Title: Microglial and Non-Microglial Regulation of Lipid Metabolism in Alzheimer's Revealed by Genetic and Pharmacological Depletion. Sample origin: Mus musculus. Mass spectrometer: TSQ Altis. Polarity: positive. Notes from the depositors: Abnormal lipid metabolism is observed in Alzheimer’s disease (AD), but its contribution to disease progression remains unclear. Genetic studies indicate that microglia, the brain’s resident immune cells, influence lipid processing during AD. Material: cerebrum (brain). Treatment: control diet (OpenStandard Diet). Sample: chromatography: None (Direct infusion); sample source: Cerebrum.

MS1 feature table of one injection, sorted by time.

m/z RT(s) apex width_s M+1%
654.9 330 2.2e5 5 -
946.8 331 2.8e5 22 -
716.2 331 2.7e5 16 -
955.0 331 2.4e5 15 -
877.0 331 2.3e5 14 -
612.7 331 2.1e5 6 -
640.2 331 2.0e5 14 -
660.6 331 2.0e5 17 -
607.9 331 1.8e5 14 -
960.9 332 2.8e5 23 -
926.7 332 2.7e5 10 -
903.7 332 2.7e5 5 -
678.2 332 2.3e5 18 -
641.7 332 2.0e5 8 -
973.6 333 2.9e5 10 -
701.9 333 2.5e5 10 -
996.8 333 2.4e5 22 -
989.4 333 2.1e5 10 -
874.0 333 2.4e5 14 -
958.2 333 2.4e5 26 -
664.9 333 2.2e5 22 -
882.9 334 2.9e5 6 -
959.1 334 2.9e5 9 -
982.4 334 2.8e5 328 -
996.4 334 2.7e5 18 -
925.4 334 2.6e5 9 -
974.0 334 2.6e5 10 -
973.4 334 2.6e5 38 -
889.4 334 2.5e5 6 -
985.2 334 2.4e5 21 -
622.7 334 2.2e5 8 -
993.1 334 2.2e5 20 -
685.9 334 1.3e5 3 -
690.6 335 2.4e5 9 -
666.1 335 2.2e5 38 -
893.0 335 2.1e5 9 -
644.0 335 1.9e5 10 -
601.8 336 2.8e5 26 -
715.3 336 2.6e5 48 -
661.1 336 2.6e5 7 -
983.8 336 2.3e5 6 -
932.2 336 2.3e5 7 -
646.9 336 2.3e5 6 -
982.1 336 2.1e5 6 -
635.7 336 1.9e5 12 -
875.3 337 2.7e5 22 -
978.5 337 2.5e5 10 -
702.3 337 2.2e5 16 -
678.7 337 1.9e5 8 -
960.5 337 2.8e5 341 -
641.7 337 2.1e5 7 -
926.2 337 1.7e5 7 -
939.6 338 2.9e5 32 -
906.3 338 2.9e5 16 -
638.3 338 2.5e5 15 -
618.7 338 2.4e5 8 -
658.0 338 1.9e5 19 -
941.0 339 2.6e5 18 -
663.9 339 2.6e5 32 -
953.9 339 2.4e5 5 -
983.3 339 2.4e5 20 92
644.4 339 1.7e5 10 -
921.1 339 1.6e5 4 -
666.4 340 2.5e5 42 -
640.9 340 2.0e5 12 -
633.9 341 2.8e5 14 -
659.4 341 2.8e5 29 -
948.3 341 2.8e5 25 -
872.9 341 2.6e5 3 -
660.3 341 2.0e5 22 -
987.6 341 2.9e5 20 -
959.6 341 2.9e5 71 -
703.5 341 2.8e5 14 -
907.8 341 2.7e5 18 -
639.8 341 2.1e5 9 -
978.1 341 1.5e5 12 -
938.7 342 2.9e5 11 -
891.9 342 2.8e5 6 -
935.4 342 2.7e5 38 -
618.4 342 2.1e5 5 -
626.3 343 2.4e5 63 -
616.6 344 2.7e5 25 -
909.0 344 2.6e5 19 -
602.1 345 2.5e5 7 -
983.0 345 2.4e5 10 -
967.4 345 2.4e5 6 -
988.1 345 2.4e5 9 -
655.9 345 2.0e5 20 -
690.2 346 2.8e5 27 -
626.9 346 2.5e5 18 -
664.5 346 2.1e5 6 -
628.1 346 2.0e5 11 -
608.6 346 1.6e5 10 -
908.1 347 2.8e5 8 -
981.5 347 2.8e5 42 -
929.9 347 2.7e5 16 -
956.1 347 2.6e5 29 -
965.0 347 2.5e5 40 78
963.8 347 2.4e5 15 -
644.8 347 2.0e5 18 -
